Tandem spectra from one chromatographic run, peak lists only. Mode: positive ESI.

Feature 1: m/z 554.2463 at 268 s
133.099 → 11 | 148.028 → 10 | 183.813 → 10 | 185.087 → 11 | 197.130 → 11 | 478.920 → 11 | 481.299 → 11 | 502.248 → 13 | 508.250 → 12 | 510.233 → 12 | 518.219 → 14 | 518.311 → 10 | 536.236 → 28 | 554.242 → 100

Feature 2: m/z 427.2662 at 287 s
100.047 → 8 | 137.098 → 10 | 140.072 → 8 | 153.094 → 9 | 173.094 → 8 | 197.139 → 10 | 243.164 → 8 | 247.088 → 8 | 278.228 → 8 | 334.234 → 8 | 359.056 → 8 | 375.224 → 8 | 425.247 → 11 | 427.267 → 100

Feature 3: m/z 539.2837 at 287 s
109.105 → 15 | 148.005 → 100 | 169.149 → 14 | 337.252 → 24 | 339.264 → 15 | 345.816 → 16 | 377.243 → 30 | 395.256 → 31 | 413.265 → 37 | 413.316 → 15 | 414.264 → 20 | 484.250 → 50 | 485.255 → 28 | 502.257 → 60

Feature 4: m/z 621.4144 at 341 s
49.907 → 11 | 149.026 → 11 | 180.099 → 11 | 199.134 → 14 | 213.165 → 12 | 275.162 → 11 | 364.194 → 11 | 379.898 → 11 | 441.160 → 13 | 449.028 → 11 | 457.543 → 11 | 498.731 → 11 | 564.314 → 12 | 621.420 → 100

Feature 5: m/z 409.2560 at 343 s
102.067 → 9 | 109.086 → 9 | 129.073 → 14 | 133.062 → 15 | 219.145 → 12 | 231.101 → 12 | 243.099 → 10 | 260.021 → 9 | 266.922 → 12 | 269.171 → 14 | 316.119 → 10 | 342.925 → 10 | 353.257 → 13 | 409.257 → 100

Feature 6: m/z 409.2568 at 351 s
147.099 → 4 | 151.111 → 4 | 161.137 → 5 | 201.111 → 4 | 217.075 → 5 | 225.076 → 4 | 247.092 → 4 | 251.063 → 4 | 267.124 → 4 | 269.136 → 11 | 270.124 → 4 | 271.701 → 4 | 335.209 → 4 | 409.257 → 100

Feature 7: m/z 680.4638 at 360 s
145.020 → 35 | 187.064 → 38 | 213.113 → 31 | 213.990 → 35 | 292.073 → 32 | 296.863 → 32 | 312.190 → 37 | 355.097 → 32 | 386.173 → 35 | 440.801 → 32 | 488.889 → 47 | 529.019 → 32 | 677.477 → 36 | 680.455 → 100

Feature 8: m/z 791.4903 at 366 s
188.096 → 11 | 329.085 → 9 | 356.135 → 9 | 407.065 → 10 | 407.238 → 100 | 407.291 → 9 | 408.244 → 26 | 408.315 → 10 | 409.244 → 16 | 425.281 → 9 | 431.208 → 10 | 562.006 → 10 | 605.928 → 9 | 775.287 → 10

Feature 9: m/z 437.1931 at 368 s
77.922 → 9 | 104.032 → 8 | 116.918 → 9 | 121.068 → 11 | 132.993 → 9 | 211.061 → 8 | 222.080 → 14 | 242.089 → 12 | 259.015 → 10 | 269.143 → 9 | 276.933 → 13 | 369.012 → 9 | 435.177 → 9 | 437.193 → 100

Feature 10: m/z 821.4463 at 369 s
171.019 → 7 | 318.137 → 9 | 351.682 → 9 | 407.239 → 46 | 408.249 → 11 | 409.239 → 7 | 425.191 → 7 | 426.270 → 8 | 437.192 → 100 | 438.196 → 28 | 439.198 → 11 | 453.157 → 9 | 496.133 → 7 | 799.232 → 7

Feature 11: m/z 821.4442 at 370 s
184.072 → 7 | 235.068 → 6 | 247.004 → 6 | 352.137 → 6 | 407.242 → 20 | 408.251 → 18 | 408.295 → 6 | 411.281 → 6 | 437.193 → 100 | 437.278 → 8 | 437.340 → 6 | 438.200 → 26 | 439.205 → 8 | 485.122 → 6

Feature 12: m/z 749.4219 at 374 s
80.044 → 5 | 135.078 → 5 | 150.132 → 4 | 351.190 → 4 | 366.249 → 5 | 391.241 → 4 | 397.957 → 4 | 413.032 → 5 | 437.193 → 100 | 438.196 → 22 | 439.195 → 13 | 492.200 → 4 | 500.122 → 4 | 576.343 → 4

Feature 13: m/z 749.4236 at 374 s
138.101 → 6 | 181.026 → 5 | 314.284 → 7 | 333.214 → 5 | 341.998 → 5 | 347.227 → 5 | 392.228 → 5 | 407.240 → 11 | 408.246 → 8 | 431.065 → 7 | 437.192 → 100 | 438.196 → 32 | 439.197 → 10 | 533.160 → 5

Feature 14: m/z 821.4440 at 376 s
99.081 → 5 | 109.103 → 4 | 181.085 → 4 | 374.397 → 3 | 399.232 → 4 | 407.243 → 27 | 408.249 → 6 | 437.194 → 100 | 438.195 → 25 | 439.198 → 4 | 439.269 → 4 | 453.160 → 4 | 528.064 → 4 | 591.624 → 4

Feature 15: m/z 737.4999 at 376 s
117.090 → 27 | 175.135 → 16 | 229.117 → 16 | 291.218 → 15 | 333.185 → 13 | 351.191 → 25 | 357.200 → 27 | 369.197 → 18 | 370.200 → 25 | 407.240 → 46 | 437.195 → 14 | 554.315 → 14 | 735.579 → 14 | 737.502 → 100

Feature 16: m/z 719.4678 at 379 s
99.083 → 8 | 117.091 → 16 | 140.067 → 10 | 201.015 → 8 | 335.215 → 13 | 340.206 → 9 | 405.269 → 8 | 407.238 → 100 | 407.327 → 9 | 408.243 → 38 | 409.253 → 14 | 486.497 → 10 | 625.351 → 8 | 685.390 → 9

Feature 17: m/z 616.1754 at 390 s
158.966 → 13 | 321.122 → 13 | 408.166 → 16 | 422.008 → 14 | 447.101 → 16 | 473.177 → 13 | 528.137 → 14 | 555.171 → 18 | 557.164 → 37 | 558.160 → 17 | 559.173 → 21 | 559.244 → 14 | 614.173 → 26 | 616.175 → 100

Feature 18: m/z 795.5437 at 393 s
117.097 → 11 | 184.072 → 9 | 234.184 → 9 | 274.036 → 9 | 373.190 → 9 | 381.119 → 9 | 391.174 → 10 | 394.262 → 10 | 407.232 → 16 | 428.040 → 10 | 441.699 → 9 | 582.641 → 10 | 598.397 → 10 | 795.542 → 100

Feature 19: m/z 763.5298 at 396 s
184.070 → 8 | 303.267 → 8 | 390.015 → 8 | 391.243 → 100 | 392.250 → 28 | 393.260 → 19 | 394.256 → 14 | 395.282 → 9 | 407.250 → 8 | 415.123 → 8 | 464.239 → 9 | 544.757 → 11 | 567.231 → 10 | 707.364 → 9

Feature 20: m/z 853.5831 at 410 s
104.106 → 38 | 172.117 → 15 | 177.137 → 12 | 184.076 → 15 | 337.414 → 14 | 460.242 → 13 | 496.429 → 15 | 518.315 → 17 | 522.369 → 12 | 525.273 → 12 | 578.277 → 13 | 732.215 → 12 | 850.644 → 13 | 853.584 → 100

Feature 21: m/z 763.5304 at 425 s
166.859 → 13 | 173.026 → 11 | 184.076 → 31 | 215.015 → 10 | 315.995 → 12 | 351.194 → 11 | 393.261 → 100 | 394.262 → 34 | 395.263 → 13 | 397.272 → 11 | 437.195 → 14 | 486.160 → 10 | 555.073 → 10 | 561.324 → 10

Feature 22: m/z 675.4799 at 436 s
133.074 → 5 | 157.836 → 4 | 184.074 → 35 | 192.917 → 7 | 242.278 → 4 | 255.114 → 5 | 349.176 → 4 | 349.236 → 100 | 350.238 → 23 | 350.319 → 5 | 351.175 → 5 | 351.245 → 5 | 354.764 → 5 | 393.258 → 6

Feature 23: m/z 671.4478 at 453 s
87.048 → 13 | 129.102 → 9 | 155.014 → 10 | 184.074 → 33 | 185.079 → 10 | 240.136 → 9 | 333.802 → 9 | 347.169 → 12 | 347.218 → 100 | 348.225 → 12 | 349.227 → 16 | 351.251 → 10 | 557.174 → 9 | 650.395 → 9

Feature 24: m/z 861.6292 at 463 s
149.104 → 10 | 184.075 → 26 | 279.174 → 9 | 347.216 → 22 | 348.222 → 13 | 370.890 → 9 | 532.163 → 12 | 535.877 → 9 | 537.395 → 100 | 537.476 → 9 | 538.405 → 40 | 539.402 → 12 | 566.277 → 9 | 808.465 → 8

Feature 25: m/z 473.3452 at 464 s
86.100 → 9 | 123.087 → 9 | 133.106 → 8 | 165.087 → 7 | 171.009 → 9 | 179.066 → 10 | 207.063 → 7 | 271.090 → 8 | 315.036 → 8 | 339.225 → 8 | 373.229 → 12 | 375.179 → 8 | 413.206 → 10 | 473.345 → 100

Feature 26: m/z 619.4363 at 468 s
107.966 → 14 | 119.086 → 13 | 155.149 → 14 | 184.076 → 19 | 250.037 → 13 | 293.178 → 12 | 295.183 → 11 | 307.174 → 12 | 307.672 → 11 | 320.263 → 13 | 321.170 → 15 | 322.244 → 19 | 411.303 → 12 | 619.437 → 100

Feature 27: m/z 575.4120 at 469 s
125.097 → 12 | 178.014 → 10 | 184.073 → 10 | 191.104 → 11 | 254.156 → 11 | 313.995 → 10 | 319.236 → 10 | 347.215 → 10 | 361.275 → 11 | 391.221 → 10 | 397.299 → 11 | 556.329 → 13 | 573.357 → 21 | 575.410 → 100

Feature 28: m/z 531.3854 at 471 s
51.959 → 16 | 123.981 → 14 | 142.945 → 12 | 143.007 → 13 | 176.960 → 13 | 184.077 → 18 | 195.001 → 14 | 229.147 → 16 | 251.110 → 15 | 333.170 → 12 | 341.204 → 12 | 363.295 → 16 | 365.196 → 15 | 531.386 → 100

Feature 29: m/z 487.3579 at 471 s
86.099 → 11 | 98.984 → 10 | 127.039 → 9 | 155.011 → 13 | 189.166 → 9 | 236.053 → 10 | 248.155 → 10 | 264.117 → 9 | 266.046 → 10 | 324.218 → 9 | 329.154 → 9 | 343.219 → 10 | 348.142 → 9 | 487.361 → 100

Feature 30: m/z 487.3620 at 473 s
98.984 → 9 | 125.004 → 9 | 166.985 → 8 | 194.954 → 7 | 206.180 → 6 | 225.007 → 11 | 305.209 → 8 | 310.206 → 8 | 323.013 → 7 | 371.204 → 8 | 439.305 → 11 | 451.179 → 6 | 469.962 → 8 | 487.361 → 100

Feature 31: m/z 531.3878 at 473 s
119.086 → 14 | 131.086 → 8 | 143.016 → 10 | 145.023 → 9 | 195.018 → 8 | 200.086 → 9 | 208.137 → 8 | 210.112 → 9 | 236.133 → 8 | 336.214 → 9 | 341.178 → 8 | 385.182 → 8 | 482.778 → 10 | 531.385 → 100

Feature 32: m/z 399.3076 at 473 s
83.088 → 11 | 87.013 → 11 | 93.071 → 16 | 135.081 → 11 | 135.122 → 14 | 162.031 → 11 | 179.114 → 11 | 193.113 → 10 | 297.301 → 10 | 311.191 → 11 | 361.184 → 11 | 382.324 → 11 | 397.232 → 12 | 399.305 → 100

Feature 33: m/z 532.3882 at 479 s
79.067 → 42 | 89.005 → 34 | 108.087 → 38 | 117.093 → 62 | 143.016 → 59 | 158.108 → 34 | 173.998 → 34 | 207.180 → 32 | 265.143 → 37 | 278.225 → 32 | 329.214 → 46 | 341.296 → 34 | 461.262 → 42 | 532.390 → 100

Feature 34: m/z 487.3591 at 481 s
125.095 → 15 | 135.124 → 12 | 153.094 → 11 | 175.148 → 11 | 179.143 → 12 | 190.053 → 11 | 210.161 → 10 | 217.134 → 12 | 231.207 → 12 | 240.148 → 13 | 319.212 → 11 | 337.200 → 17 | 419.264 → 14 | 487.357 → 100

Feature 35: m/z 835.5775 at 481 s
87.107 → 14 | 99.069 → 11 | 149.138 → 11 | 184.073 → 100 | 234.051 → 12 | 308.296 → 10 | 355.172 → 11 | 425.203 → 15 | 537.399 → 33 | 780.472 → 12 | 780.547 → 13 | 790.942 → 11 | 791.361 → 11 | 835.573 → 53

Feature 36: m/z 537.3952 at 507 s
104.951 → 8 | 107.055 → 9 | 133.085 → 7 | 154.082 → 7 | 191.121 → 6 | 221.112 → 9 | 251.093 → 6 | 335.212 → 8 | 349.311 → 7 | 369.215 → 8 | 409.279 → 6 | 417.317 → 8 | 449.176 → 7 | 537.395 → 100

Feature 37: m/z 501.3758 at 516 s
141.883 → 9 | 169.051 → 13 | 191.103 → 10 | 196.071 → 11 | 215.106 → 8 | 251.129 → 10 | 261.327 → 10 | 283.259 → 16 | 296.935 → 11 | 316.158 → 12 | 369.746 → 9 | 384.203 → 8 | 437.689 → 8 | 501.376 → 100

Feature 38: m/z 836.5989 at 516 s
86.094 → 6 | 140.077 → 6 | 184.073 → 100 | 185.079 → 10 | 489.252 → 9 | 496.062 → 6 | 537.395 → 8 | 680.412 → 7 | 718.497 → 10 | 777.472 → 7 | 778.601 → 6 | 818.583 → 6 | 819.631 → 7 | 836.608 → 13

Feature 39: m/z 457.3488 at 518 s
92.959 → 6 | 97.106 → 4 | 120.005 → 5 | 275.063 → 4 | 283.300 → 4 | 334.870 → 4 | 337.197 → 4 | 339.095 → 4 | 343.222 → 4 | 378.245 → 4 | 411.291 → 5 | 411.929 → 5 | 455.320 → 6 | 457.349 → 100

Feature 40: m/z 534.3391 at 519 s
94.067 → 10 | 119.088 → 10 | 143.020 → 25 | 167.080 → 10 | 251.123 → 11 | 329.237 → 11 | 363.178 → 31 | 364.174 → 16 | 387.236 → 11 | 419.226 → 12 | 422.217 → 20 | 456.188 → 10 | 497.268 → 18 | 534.338 → 100

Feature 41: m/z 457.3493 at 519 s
95.082 → 10 | 116.998 → 7 | 140.063 → 7 | 161.101 → 7 | 189.005 → 7 | 259.060 → 7 | 270.049 → 7 | 355.105 → 7 | 383.880 → 7 | 417.098 → 6 | 437.182 → 9 | 448.316 → 7 | 455.695 → 6 | 457.350 → 100

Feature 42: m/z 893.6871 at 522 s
184.075 → 6 | 375.283 → 5 | 375.818 → 9 | 376.319 → 9 | 379.283 → 5 | 425.292 → 5 | 536.484 → 5 | 537.333 → 7 | 537.396 → 100 | 537.463 → 6 | 538.398 → 42 | 539.392 → 12 | 836.548 → 6 | 891.572 → 9

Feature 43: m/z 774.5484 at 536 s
142.945 → 6 | 169.093 → 8 | 172.984 → 6 | 175.148 → 6 | 184.074 → 100 | 184.115 → 8 | 185.075 → 6 | 200.120 → 7 | 284.812 → 6 | 389.299 → 12 | 571.444 → 6 | 637.486 → 6 | 738.511 → 7 | 756.518 → 7

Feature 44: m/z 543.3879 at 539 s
123.014 → 12 | 145.085 → 11 | 150.065 → 10 | 151.118 → 11 | 164.154 → 12 | 207.069 → 10 | 209.105 → 15 | 227.136 → 10 | 310.819 → 12 | 382.316 → 11 | 383.740 → 11 | 395.270 → 11 | 430.274 → 12 | 543.384 → 100

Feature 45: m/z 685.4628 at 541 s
133.101 → 8 | 150.135 → 8 | 170.146 → 8 | 293.220 → 8 | 313.175 → 8 | 317.216 → 10 | 373.235 → 14 | 435.297 → 8 | 475.390 → 8 | 565.420 → 8 | 604.761 → 9 | 607.435 → 13 | 683.457 → 37 | 685.461 → 100

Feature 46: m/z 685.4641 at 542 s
188.983 → 6 | 231.164 → 6 | 279.290 → 7 | 317.207 → 14 | 326.175 → 7 | 335.350 → 6 | 355.239 → 6 | 375.244 → 6 | 377.310 → 6 | 391.244 → 13 | 455.313 → 7 | 607.437 → 6 | 683.442 → 17 | 685.462 → 100

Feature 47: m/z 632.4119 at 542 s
94.123 → 22 | 141.060 → 19 | 206.091 → 18 | 231.179 → 19 | 251.091 → 25 | 301.213 → 30 | 348.144 → 27 | 460.270 → 21 | 461.267 → 20 | 513.069 → 18 | 520.278 → 33 | 572.387 → 28 | 630.409 → 25 | 632.412 → 100

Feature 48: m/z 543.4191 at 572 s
80.955 → 15 | 95.085 → 29 | 139.078 → 13 | 156.070 → 15 | 165.059 → 17 | 167.071 → 23 | 183.062 → 20 | 185.079 → 27 | 199.078 → 17 | 203.100 → 13 | 377.144 → 17 | 437.315 → 14 | 482.384 → 20 | 543.419 → 100

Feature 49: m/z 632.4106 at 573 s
87.047 → 14 | 157.082 → 15 | 191.027 → 10 | 244.135 → 14 | 252.091 → 10 | 266.138 → 14 | 269.109 → 10 | 293.170 → 21 | 308.156 → 10 | 339.292 → 14 | 460.275 → 12 | 520.269 → 23 | 630.398 → 13 | 632.412 → 100

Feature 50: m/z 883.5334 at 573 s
99.081 → 16 | 119.004 → 15 | 184.068 → 16 | 184.093 → 17 | 323.184 → 18 | 395.178 → 17 | 410.853 → 17 | 415.175 → 31 | 549.830 → 16 | 627.530 → 16 | 628.527 → 20 | 632.400 → 16 | 881.602 → 20 | 883.532 → 100

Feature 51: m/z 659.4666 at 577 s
171.102 → 9 | 233.167 → 12 | 235.168 → 10 | 238.067 → 15 | 284.809 → 14 | 377.311 → 11 | 389.246 → 11 | 424.282 → 10 | 483.407 → 11 | 495.258 → 11 | 545.487 → 11 | 551.320 → 10 | 657.427 → 11 | 659.466 → 100

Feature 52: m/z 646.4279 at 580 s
140.162 → 9 | 159.094 → 12 | 195.098 → 10 | 223.094 → 16 | 234.152 → 24 | 262.141 → 14 | 280.154 → 12 | 474.284 → 25 | 475.283 → 11 | 534.303 → 19 | 586.404 → 17 | 587.411 → 13 | 644.409 → 26 | 646.430 → 100

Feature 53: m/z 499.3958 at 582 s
137.007 → 12 | 145.099 → 14 | 254.102 → 13 | 279.170 → 16 | 368.997 → 12 | 386.197 → 12 | 396.302 → 13 | 403.077 → 14 | 417.374 → 13 | 443.795 → 12 | 468.536 → 12 | 494.695 → 17 | 496.674 → 16 | 499.397 → 100

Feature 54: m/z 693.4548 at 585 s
183.778 → 12 | 211.119 → 10 | 301.132 → 12 | 335.161 → 11 | 437.211 → 15 | 477.316 → 11 | 505.348 → 31 | 631.410 → 11 | 690.437 → 24 | 690.495 → 10 | 691.443 → 15 | 691.489 → 30 | 691.520 → 21 | 693.457 → 100

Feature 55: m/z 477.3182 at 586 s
153.055 → 20 | 153.084 → 17 | 154.061 → 14 | 171.065 → 13 | 178.170 → 9 | 206.114 → 9 | 211.129 → 9 | 213.183 → 10 | 243.210 → 10 | 329.237 → 10 | 365.194 → 40 | 367.203 → 10 | 475.319 → 16 | 477.318 → 100

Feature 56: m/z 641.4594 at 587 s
127.089 → 20 | 234.150 → 25 | 244.135 → 18 | 253.140 → 23 | 262.146 → 40 | 278.140 → 29 | 280.156 → 81 | 298.165 → 23 | 392.309 → 20 | 477.319 → 100 | 478.321 → 39 | 584.387 → 20 | 586.433 → 19 | 639.428 → 41

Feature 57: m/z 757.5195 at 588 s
117.093 → 24 | 175.132 → 14 | 184.073 → 100 | 186.125 → 28 | 215.146 → 28 | 233.176 → 19 | 244.170 → 21 | 327.117 → 16 | 563.446 → 15 | 613.552 → 16 | 614.587 → 19 | 755.449 → 16 | 755.521 → 15 | 757.517 → 67

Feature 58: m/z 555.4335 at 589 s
164.116 → 24 | 180.139 → 23 | 190.122 → 32 | 208.134 → 28 | 218.113 → 27 | 234.112 → 31 | 236.127 → 100 | 237.129 → 28 | 252.124 → 54 | 254.138 → 66 | 255.137 → 23 | 303.158 → 39 | 386.227 → 56 | 498.353 → 26

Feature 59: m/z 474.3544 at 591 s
107.048 → 9 | 121.112 → 9 | 125.058 → 17 | 135.976 → 9 | 153.057 → 10 | 155.070 → 12 | 241.202 → 10 | 244.843 → 9 | 362.228 → 48 | 363.226 → 17 | 365.201 → 10 | 433.883 → 8 | 471.323 → 11 | 474.352 → 100

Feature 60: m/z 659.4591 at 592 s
223.141 → 18 | 269.154 → 21 | 381.276 → 13 | 439.199 → 17 | 465.329 → 11 | 495.268 → 44 | 547.330 → 20 | 548.331 → 11 | 551.328 → 56 | 577.462 → 26 | 599.442 → 32 | 600.438 → 14 | 607.387 → 38 | 659.459 → 100

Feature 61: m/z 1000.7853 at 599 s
341.233 → 2 | 495.262 → 3 | 551.328 → 8 | 552.333 → 5 | 607.389 → 30 | 608.392 → 13 | 609.397 → 4 | 663.452 → 100 | 663.572 → 3 | 663.944 → 3 | 664.456 → 53 | 664.854 → 3 | 665.462 → 15 | 666.465 → 5

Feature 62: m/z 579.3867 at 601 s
90.979 → 15 | 135.122 → 15 | 165.059 → 13 | 211.105 → 13 | 225.070 → 14 | 242.281 → 19 | 254.112 → 14 | 310.316 → 12 | 315.070 → 13 | 339.169 → 12 | 392.323 → 13 | 521.298 → 18 | 577.375 → 20 | 579.389 → 100

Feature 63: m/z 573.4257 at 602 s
177.089 → 26 | 193.124 → 15 | 219.113 → 17 | 237.105 → 27 | 247.107 → 15 | 309.195 → 24 | 377.234 → 28 | 421.261 → 16 | 461.296 → 49 | 462.300 → 25 | 512.377 → 16 | 570.403 → 20 | 571.428 → 45 | 573.428 → 100

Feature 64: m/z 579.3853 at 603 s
110.060 → 15 | 121.035 → 16 | 124.086 → 15 | 191.189 → 15 | 247.156 → 17 | 275.159 → 14 | 411.727 → 15 | 467.265 → 20 | 523.350 → 14 | 576.426 → 19 | 577.317 → 20 | 577.367 → 30 | 577.419 → 15 | 579.383 → 100

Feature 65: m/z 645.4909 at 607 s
80.953 → 13 | 123.078 → 13 | 175.053 → 11 | 206.060 → 14 | 220.141 → 14 | 263.127 → 12 | 308.231 → 16 | 315.010 → 12 | 378.238 → 11 | 421.172 → 12 | 421.266 → 12 | 502.103 → 11 | 614.681 → 13 | 645.491 → 100

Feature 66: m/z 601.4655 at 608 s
121.101 → 9 | 172.131 → 10 | 199.156 → 14 | 200.866 → 13 | 213.111 → 10 | 278.182 → 11 | 299.190 → 9 | 304.224 → 12 | 312.177 → 9 | 351.246 → 9 | 378.342 → 9 | 598.233 → 11 | 599.474 → 11 | 601.466 → 100

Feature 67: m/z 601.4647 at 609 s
147.045 → 5 | 154.163 → 7 | 212.229 → 6 | 229.069 → 5 | 239.028 → 6 | 239.234 → 6 | 251.126 → 6 | 274.148 → 6 | 295.142 → 5 | 312.152 → 6 | 371.161 → 8 | 516.389 → 6 | 584.860 → 5 | 601.466 → 100

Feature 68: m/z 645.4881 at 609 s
133.062 → 14 | 175.001 → 16 | 227.123 → 14 | 255.244 → 16 | 262.189 → 14 | 291.198 → 14 | 335.227 → 16 | 389.136 → 14 | 455.004 → 14 | 488.411 → 14 | 547.372 → 15 | 587.570 → 14 | 643.458 → 16 | 645.488 → 100

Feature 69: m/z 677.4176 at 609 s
239.088 → 22 | 257.109 → 13 | 295.173 → 16 | 439.203 → 17 | 495.268 → 73 | 496.269 → 22 | 551.328 → 65 | 552.331 → 36 | 607.391 → 100 | 608.396 → 14 | 619.427 → 15 | 663.452 → 60 | 664.441 → 13 | 677.412 → 21

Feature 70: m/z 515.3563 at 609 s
203.137 → 9 | 233.227 → 10 | 256.259 → 17 | 275.141 → 9 | 289.139 → 10 | 315.187 → 12 | 371.161 → 10 | 412.047 → 10 | 436.796 → 9 | 440.789 → 10 | 459.348 → 9 | 469.315 → 9 | 513.409 → 100 | 515.352 → 35

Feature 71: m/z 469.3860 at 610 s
95.085 → 7 | 108.094 → 6 | 120.861 → 6 | 142.867 → 6 | 175.114 → 6 | 179.183 → 6 | 203.041 → 7 | 287.111 → 7 | 329.147 → 7 | 357.416 → 8 | 383.023 → 7 | 387.964 → 7 | 403.365 → 6 | 469.385 → 100

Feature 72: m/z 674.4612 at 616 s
250.147 → 23 | 284.820 → 15 | 293.171 → 20 | 294.133 → 57 | 312.146 → 22 | 320.229 → 15 | 335.221 → 19 | 392.290 → 18 | 533.370 → 17 | 671.482 → 35 | 672.460 → 29 | 672.495 → 16 | 672.582 → 17 | 674.465 → 100

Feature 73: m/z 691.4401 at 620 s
145.085 → 14 | 251.090 → 30 | 253.110 → 15 | 269.100 → 18 | 309.158 → 15 | 405.221 → 13 | 516.322 → 18 | 576.354 → 27 | 577.358 → 12 | 628.452 → 23 | 632.428 → 22 | 688.475 → 99 | 689.477 → 67 | 691.443 → 100

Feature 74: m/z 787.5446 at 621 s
87.050 → 18 | 113.096 → 10 | 124.087 → 23 | 125.084 → 11 | 184.076 → 100 | 185.079 → 10 | 186.074 → 14 | 190.897 → 14 | 242.281 → 11 | 284.815 → 11 | 293.152 → 10 | 617.484 → 11 | 727.517 → 12 | 787.548 → 21

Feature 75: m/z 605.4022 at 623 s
87.048 → 27 | 106.966 → 23 | 199.089 → 22 | 213.110 → 22 | 225.087 → 35 | 226.082 → 39 | 258.101 → 28 | 297.198 → 30 | 421.252 → 28 | 493.274 → 47 | 493.401 → 21 | 602.448 → 30 | 603.408 → 55 | 605.400 → 100

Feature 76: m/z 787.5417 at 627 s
87.046 → 12 | 166.128 → 10 | 184.075 → 100 | 207.999 → 9 | 324.909 → 12 | 429.506 → 11 | 453.707 → 10 | 482.306 → 9 | 548.428 → 11 | 645.419 → 10 | 757.003 → 9 | 783.529 → 9 | 785.541 → 11 | 787.545 → 34

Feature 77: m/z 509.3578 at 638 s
89.061 → 10 | 98.921 → 10 | 157.090 → 13 | 184.890 → 10 | 206.989 → 11 | 223.059 → 10 | 254.245 → 11 | 256.269 → 10 | 397.236 → 19 | 408.777 → 9 | 414.245 → 9 | 452.168 → 11 | 453.818 → 12 | 509.355 → 100

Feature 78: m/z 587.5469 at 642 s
80.951 → 13 | 134.013 → 13 | 135.087 → 10 | 183.048 → 10 | 334.743 → 11 | 415.216 → 14 | 421.241 → 11 | 474.999 → 11 | 539.462 → 11 | 545.170 → 10 | 569.439 → 10 | 585.472 → 22 | 585.996 → 13 | 587.544 → 100

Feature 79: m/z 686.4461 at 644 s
87.046 → 79 | 157.127 → 52 | 190.902 → 45 | 215.144 → 40 | 229.153 → 42 | 233.185 → 40 | 351.216 → 42 | 359.912 → 38 | 437.914 → 47 | 483.905 → 39 | 586.245 → 41 | 683.498 → 45 | 684.517 → 47 | 686.437 → 100

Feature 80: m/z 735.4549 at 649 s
177.114 → 23 | 184.076 → 47 | 191.099 → 23 | 201.123 → 21 | 237.905 → 28 | 323.296 → 22 | 409.035 → 22 | 416.742 → 21 | 505.258 → 21 | 610.280 → 21 | 631.494 → 22 | 634.880 → 24 | 733.639 → 21 | 735.451 → 100

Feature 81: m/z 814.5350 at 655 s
87.047 → 14 | 145.087 → 11 | 184.078 → 18 | 200.120 → 24 | 203.128 → 20 | 229.148 → 14 | 258.164 → 20 | 261.167 → 17 | 287.185 → 29 | 589.484 → 11 | 811.605 → 17 | 812.061 → 14 | 812.571 → 15 | 814.534 → 100

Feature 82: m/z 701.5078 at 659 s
75.947 → 11 | 158.962 → 12 | 264.265 → 11 | 279.168 → 14 | 302.884 → 14 | 365.733 → 11 | 460.303 → 12 | 563.404 → 11 | 589.389 → 13 | 590.387 → 18 | 698.227 → 13 | 698.446 → 18 | 699.978 → 12 | 701.505 → 100

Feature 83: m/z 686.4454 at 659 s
87.056 → 22 | 203.130 → 30 | 206.135 → 22 | 227.130 → 24 | 233.176 → 24 | 242.289 → 47 | 244.173 → 25 | 257.068 → 22 | 399.243 → 23 | 417.245 → 22 | 469.187 → 26 | 683.374 → 26 | 684.439 → 28 | 686.441 → 100

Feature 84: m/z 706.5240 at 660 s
370.146 → 17 | 371.158 → 38 | 372.258 → 19 | 482.276 → 23 | 589.478 → 22 | 590.484 → 40 | 594.399 → 39 | 647.485 → 19 | 703.501 → 19 | 703.532 → 21 | 704.455 → 20 | 704.787 → 18 | 704.971 → 28 | 706.521 → 100

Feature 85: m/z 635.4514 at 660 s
180.148 → 7 | 184.988 → 8 | 194.198 → 7 | 283.315 → 8 | 355.181 → 9 | 477.327 → 7 | 482.541 → 11 | 510.557 → 7 | 521.314 → 32 | 522.311 → 9 | 523.327 → 19 | 633.433 → 54 | 633.556 → 8 | 635.452 → 100

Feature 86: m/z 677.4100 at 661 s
140.047 → 18 | 216.917 → 15 | 220.977 → 17 | 236.999 → 14 | 298.971 → 17 | 387.140 → 14 | 391.258 → 20 | 403.211 → 15 | 501.196 → 15 | 568.356 → 17 | 589.385 → 14 | 674.463 → 15 | 675.505 → 37 | 677.408 → 100

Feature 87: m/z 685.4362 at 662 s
117.090 → 16 | 133.087 → 16 | 137.110 → 16 | 182.157 → 15 | 203.128 → 14 | 259.951 → 14 | 284.886 → 14 | 293.864 → 14 | 312.054 → 22 | 371.208 → 14 | 423.857 → 15 | 486.362 → 14 | 576.384 → 16 | 685.435 → 100

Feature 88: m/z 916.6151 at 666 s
87.046 → 17 | 123.942 → 16 | 133.090 → 13 | 259.176 → 22 | 261.167 → 17 | 302.199 → 15 | 370.936 → 15 | 374.979 → 13 | 495.298 → 14 | 841.568 → 16 | 910.565 → 15 | 911.699 → 14 | 914.598 → 18 | 916.614 → 100

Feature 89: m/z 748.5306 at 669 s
181.947 → 12 | 340.209 → 13 | 448.509 → 9 | 576.380 → 18 | 606.604 → 10 | 615.501 → 12 | 636.415 → 15 | 666.509 → 8 | 667.514 → 16 | 668.527 → 17 | 688.505 → 28 | 689.508 → 15 | 745.550 → 11 | 748.530 → 100

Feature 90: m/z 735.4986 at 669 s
184.073 → 31 | 193.083 → 14 | 221.082 → 13 | 239.090 → 42 | 262.082 → 12 | 283.176 → 11 | 475.025 → 12 | 569.359 → 11 | 674.455 → 11 | 676.496 → 13 | 731.517 → 22 | 733.486 → 67 | 733.970 → 17 | 735.501 → 100

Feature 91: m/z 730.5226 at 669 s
87.048 → 9 | 161.927 → 9 | 199.114 → 9 | 231.101 → 9 | 239.092 → 18 | 449.432 → 10 | 615.495 → 18 | 616.399 → 9 | 673.469 → 9 | 686.444 → 12 | 727.468 → 18 | 727.963 → 11 | 728.498 → 22 | 730.519 → 100

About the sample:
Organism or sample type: Mus musculus
Mass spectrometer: maXis
Method: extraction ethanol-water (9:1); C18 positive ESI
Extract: ethanol-water (9:1)
Genotype: germ free
Health: healthy
Sex: female
Project: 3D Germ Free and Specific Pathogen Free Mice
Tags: mouse
